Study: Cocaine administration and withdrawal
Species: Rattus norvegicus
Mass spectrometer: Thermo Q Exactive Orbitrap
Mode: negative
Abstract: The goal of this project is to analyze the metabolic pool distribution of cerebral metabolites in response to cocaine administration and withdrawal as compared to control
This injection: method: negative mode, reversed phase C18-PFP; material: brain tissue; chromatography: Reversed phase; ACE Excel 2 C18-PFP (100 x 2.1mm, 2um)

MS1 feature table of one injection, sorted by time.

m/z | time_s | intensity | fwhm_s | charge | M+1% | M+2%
969.8 | 370 | 9.7e3 | 3 | - | - | -
686.9 | 370 | 8.1e3 | 6 | - | - | -
997.4 | 370 | 7.4e3 | 5 | - | - | -
866.4 | 370 | 6.6e3 | 9 | - | - | -
632.1 | 370 | 6.0e3 | 3 | - | - | -
378.4 | 370 | 5.7e3 | 5 | - | - | -
853.8 | 370 | 5.5e3 | 4 | - | - | -
897.9 | 370 | 2.3e4 | 11 | - | - | -
758.5 | 370 | 1.7e4 | 6 | - | - | -
562.6 | 370 | 1.4e4 | 7 | - | - | -
966.1 | 370 | 1.0e4 | 4 | - | - | -
999.6 | 370 | 9.9e3 | 6 | - | - | -
710.5 | 370 | 7.8e3 | 4 | 1 | 65 | -
677.1 | 370 | 7.7e3 | 5 | - | - | -
911.2 | 370 | 7.5e3 | 4 | - | - | -
817.7 | 370 | 7.2e3 | 4 | - | - | -
816.2 | 370 | 6.8e3 | 8 | - | - | -
701.7 | 370 | 6.8e3 | 12 | - | - | -
781.2 | 370 | 6.7e3 | 4 | - | - | -
975.1 | 370 | 6.7e3 | 9 | - | - | -
657.5 | 370 | 6.3e3 | 4 | - | - | -
945.3 | 371 | 2.3e4 | 7 | - | - | -
897.1 | 371 | 2.3e4 | 13 | - | - | -
792.2 | 371 | 2.3e4 | 6 | - | - | -
958.9 | 371 | 2.1e4 | 3 | 1 | 67 | -
891.4 | 371 | 2.0e4 | 12 | - | - | -
980.5 | 371 | 1.9e4 | 9 | - | - | -
796.0 | 371 | 1.7e4 | 7 | - | - | -
895.8 | 371 | 1.0e4 | 5 | - | - | -
974.5 | 371 | 8.0e3 | 8 | - | - | -
908.2 | 371 | 7.8e3 | 2 | - | - | -
806.9 | 371 | 7.6e3 | 5 | - | - | -
868.9 | 371 | 5.7e3 | 2 | - | - | -
703.7 | 371 | 5.4e3 | 3 | - | - | -
869.9 | 371 | 5.3e3 | 3 | - | - | -
441.3 | 371 | 1.7e4 | 3 | 1 | 30 | -
980.1 | 371 | 1.3e4 | 6 | - | - | -
929.1 | 371 | 1.2e4 | 3 | - | - | -
941.2 | 371 | 9.6e3 | 6 | - | - | -
228.7 | 371 | 9.2e3 | 4 | - | - | -
662.5 | 371 | 8.6e3 | 6 | - | - | -
850.7 | 371 | 8.3e3 | 4 | - | - | -
998.3 | 371 | 8.0e3 | 4 | - | - | -
839.3 | 371 | 6.8e3 | 2 | - | - | -
855.4 | 371 | 5.6e3 | 9 | - | - | -
783.7 | 371 | 5.5e3 | 6 | - | - | -
483.3 | 371 | 5.5e3 | 4 | - | - | -
369.5 | 371 | 5.4e3 | 4 | - | - | -
827.2 | 371 | 5.4e3 | 4 | - | - | -
712.5 | 372 | 3.4e4 | 5 | 1 | 39 | -
425.4 | 372 | 1.6e4 | 3 | 1 | 36 | -
481.4 | 372 | 1.5e4 | 5 | 1 | 52 | -
773.7 | 372 | 1.3e4 | 10 | - | - | -
953.6 | 372 | 9.6e3 | 3 | - | - | -
668.7 | 372 | 8.7e3 | 5 | - | - | -
973.7 | 372 | 8.1e3 | 4 | - | - | -
742.5 | 372 | 7.3e3 | 5 | - | - | -
697.7 | 372 | 7.0e3 | 8 | - | - | -
881.4 | 372 | 6.6e3 | 6 | - | - | -
938.3 | 372 | 2.5e4 | 5 | - | - | -
931.3 | 372 | 1.9e4 | 8 | - | - | -
810.0 | 372 | 1.9e4 | 3 | - | - | -
906.3 | 372 | 1.5e4 | 11 | - | - | -
699.5 | 372 | 1.4e4 | 5 | - | - | -
971.7 | 372 | 1.3e4 | 2 | - | - | -
992.7 | 372 | 1.0e4 | 7 | - | - | -
744.2 | 372 | 1.0e4 | 4 | - | - | -
797.1 | 372 | 9.7e3 | 6 | - | - | -
391.4 | 372 | 8.0e3 | 3 | - | - | -
847.7 | 372 | 7.4e3 | 12 | - | - | -
779.4 | 372 | 6.6e3 | 8 | - | - | -
815.2 | 372 | 6.4e3 | 6 | - | - | -
690.7 | 372 | 5.6e3 | 3 | - | - | -
916.2 | 373 | 2.7e4 | 10 | - | - | -
886.3 | 373 | 2.3e4 | 3 | - | - | -
924.3 | 373 | 2.0e4 | 4 | - | - | -
651.4 | 373 | 1.8e4 | 4 | - | - | -
698.5 | 373 | 1.7e4 | 6 | - | - | -
834.7 | 373 | 1.5e4 | 4 | - | - | -
647.7 | 373 | 1.3e4 | 13 | - | - | -
828.6 | 373 | 1.2e4 | 4 | - | - | -
920.5 | 373 | 9.4e3 | 6 | - | - | -
622.6 | 373 | 9.2e3 | 6 | - | - | -
964.3 | 373 | 9.0e3 | 14 | 1 | 80 | -
865.4 | 373 | 8.9e3 | 5 | - | - | -
685.7 | 373 | 8.8e3 | 8 | - | - | -
948.2 | 373 | 7.4e3 | 7 | - | - | -
782.7 | 373 | 7.1e3 | 4 | - | - | -
849.1 | 373 | 6.8e3 | 3 | - | - | -
322.4 | 373 | 6.4e3 | 6 | - | - | -
709.6 | 373 | 5.7e3 | 4 | - | - | -
739.6 | 373 | 5.6e3 | 6 | - | - | -
868.2 | 373 | 5.3e3 | 3 | - | - | -
354.9 | 373 | 2.8e4 | 3 | - | - | -
397.9 | 373 | 1.7e4 | 3 | - | - | -
879.5 | 373 | 1.7e4 | 4 | 1 | 43 | -
669.7 | 373 | 1.4e4 | 2 | - | - | -
968.2 | 373 | 1.3e4 | 11 | - | - | -
989.1 | 373 | 1.1e4 | 6 | - | - | -
900.6 | 373 | 1.1e4 | 4 | - | - | -
992.1 | 373 | 1.0e4 | 7 | - | - | -
986.0 | 373 | 9.9e3 | 3 | 1 | 63 | -
843.5 | 373 | 9.8e3 | 4 | - | - | -
996.2 | 373 | 9.7e3 | 5 | 1 | 88 | -
354.4 | 373 | 9.5e3 | 4 | - | - | -
892.5 | 373 | 9.4e3 | 3 | - | - | -
805.3 | 373 | 8.8e3 | 4 | - | - | -
837.6 | 373 | 8.0e3 | 5 | 1 | 66 | -
963.2 | 373 | 7.8e3 | 4 | - | - | -
629.6 | 373 | 7.3e3 | 8 | - | - | -
908.8 | 373 | 6.8e3 | 6 | - | - | -
619.2 | 373 | 6.7e3 | 3 | - | - | -
819.7 | 373 | 6.5e3 | 3 | - | - | -
781.7 | 373 | 5.8e3 | 6 | - | - | -
822.6 | 373 | 2.0e4 | 5 | - | - | -
372.7 | 373 | 1.8e4 | 4 | - | - | -
860.0 | 373 | 1.7e4 | 4 | - | - | -
860.6 | 373 | 1.5e4 | 10 | - | - | -
831.1 | 373 | 1.4e4 | 3 | - | - | -
982.1 | 373 | 1.2e4 | 6 | - | - | -
928.6 | 373 | 1.1e4 | 3 | - | - | -
967.8 | 373 | 1.1e4 | 4 | - | - | -
951.0 | 373 | 9.6e3 | 3 | - | - | -
909.7 | 373 | 8.2e3 | 2 | 1 | 91 | -
673.6 | 373 | 7.6e3 | 5 | - | - | -
693.6 | 373 | 7.4e3 | 7 | - | - | -
923.8 | 373 | 6.7e3 | 5 | - | - | -
772.8 | 373 | 6.1e3 | 2 | - | - | -
945.7 | 374 | 2.1e4 | 4 | - | - | -
898.6 | 374 | 1.9e4 | 2 | - | - | -
859.5 | 374 | 1.6e4 | 3 | - | - | -
984.0 | 374 | 9.9e3 | 2 | - | - | -
813.6 | 374 | 9.6e3 | 11 | - | - | -
994.9 | 374 | 9.0e3 | 11 | 1 | 83 | -
921.3 | 374 | 7.8e3 | 3 | - | - | -
951.4 | 374 | 7.6e3 | 5 | - | - | -
372.2 | 374 | 6.9e3 | 3 | - | - | -
970.1 | 374 | 6.9e3 | 4 | - | - | -
756.6 | 374 | 6.8e3 | 2 | - | - | -
845.2 | 374 | 5.7e3 | 3 | - | - | -
339.4 | 374 | 1.3e4 | 3 | - | - | -
918.1 | 374 | 1.2e4 | 4 | - | - | -
826.7 | 374 | 1.2e4 | 3 | - | - | -
670.6 | 374 | 1.2e4 | 6 | 1 | 68 | -
940.5 | 374 | 1.2e4 | 2 | - | - | -
884.1 | 374 | 1.1e4 | 3 | - | - | -
961.0 | 374 | 1.0e4 | 8 | 1 | 63 | -
998.9 | 374 | 8.6e3 | 2 | - | - | -
795.2 | 374 | 7.9e3 | 3 | - | - | -
868.8 | 374 | 6.4e3 | 3 | - | - | -
692.4 | 374 | 6.0e3 | 2 | - | - | -
840.5 | 374 | 5.5e3 | 6 | - | - | -
286.9 | 375 | 1.2e4 | 3 | - | - | -
206.6 | 375 | 8.1e3 | 5 | - | - | -
340.6 | 375 | 5.9e3 | 3 | - | - | -
440.6 | 375 | 2.9e4 | 5 | - | - | -
334.6 | 375 | 2.6e4 | 5 | - | - | -
250.8 | 375 | 2.1e4 | 7 | - | - | -
185.0 | 375 | 1.6e4 | 11 | - | - | -
966.5 | 375 | 1.2e4 | 7 | - | - | -
883.2 | 375 | 8.5e3 | 2 | - | - | -
788.8 | 375 | 6.5e3 | 4 | - | - | -
802.5 | 375 | 6.1e3 | 4 | - | - | -
484.6 | 376 | 2.9e4 | 4 | 1 | 12 | -
334.8 | 376 | 2.4e4 | 5 | - | - | -
824.8 | 376 | 1.8e4 | 5 | - | - | -
101.0 | 376 | 1.8e4 | 10 | - | - | -
930.7 | 376 | 1.7e4 | 2 | - | - | -
612.9 | 376 | 1.7e4 | 3 | 1 | 21 | -
506.9 | 376 | 1.6e4 | 4 | 1 | 15 | -
370.7 | 376 | 1.5e4 | 4 | - | - | -
356.1 | 376 | 1.3e4 | 6 | - | - | -
264.8 | 376 | 1.1e4 | 6 | - | - | -
189.0 | 376 | 1.1e4 | 5 | - | - | -
590.6 | 376 | 1.0e4 | 3 | - | - | -
908.2 | 376 | 7.8e3 | 4 | - | - | -
389.9 | 376 | 7.2e3 | 5 | - | - | -
295.0 | 376 | 6.7e3 | 5 | - | - | -
206.9 | 376 | 6.3e3 | 8 | - | - | -
414.6 | 376 | 5.8e3 | 5 | - | - | -
356.8 | 376 | 2.3e4 | 7 | - | - | -
145.0 | 376 | 1.7e4 | 8 | - | - | -
272.8 | 376 | 1.7e4 | 6 | - | - | -
378.7 | 376 | 1.2e4 | 5 | - | - | -
454.4 | 376 | 9.9e3 | 4 | - | - | -
432.0 | 376 | 8.4e3 | 4 | - | - | -
498.7 | 376 | 5.9e3 | 4 | - | - | -
418.8 | 376 | 5.5e3 | 5 | - | - | -
542.7 | 376 | 5.3e3 | 3 | - | - | -
356.6 | 377 | 2.9e4 | 5 | - | - | -
436.9 | 377 | 7.3e3 | 6 | - | - | -
312.7 | 377 | 5.3e3 | 6 | - | - | -
228.9 | 377 | 1.4e4 | 8 | - | - | -
440.0 | 377 | 1.3e4 | 5 | - | - | -
167.0 | 377 | 9.8e3 | 11 | - | - | -
334.0 | 378 | 5.4e3 | 3 | - | - | -
416.9 | 378 | 5.7e3 | 6 | - | - | -
350.8 | 379 | 6.0e3 | 7 | - | - | -
266.9 | 381 | 6.2e3 | 7 | - | - | -
97.0 | 384 | 8.4e3 | 2 | - | - | -
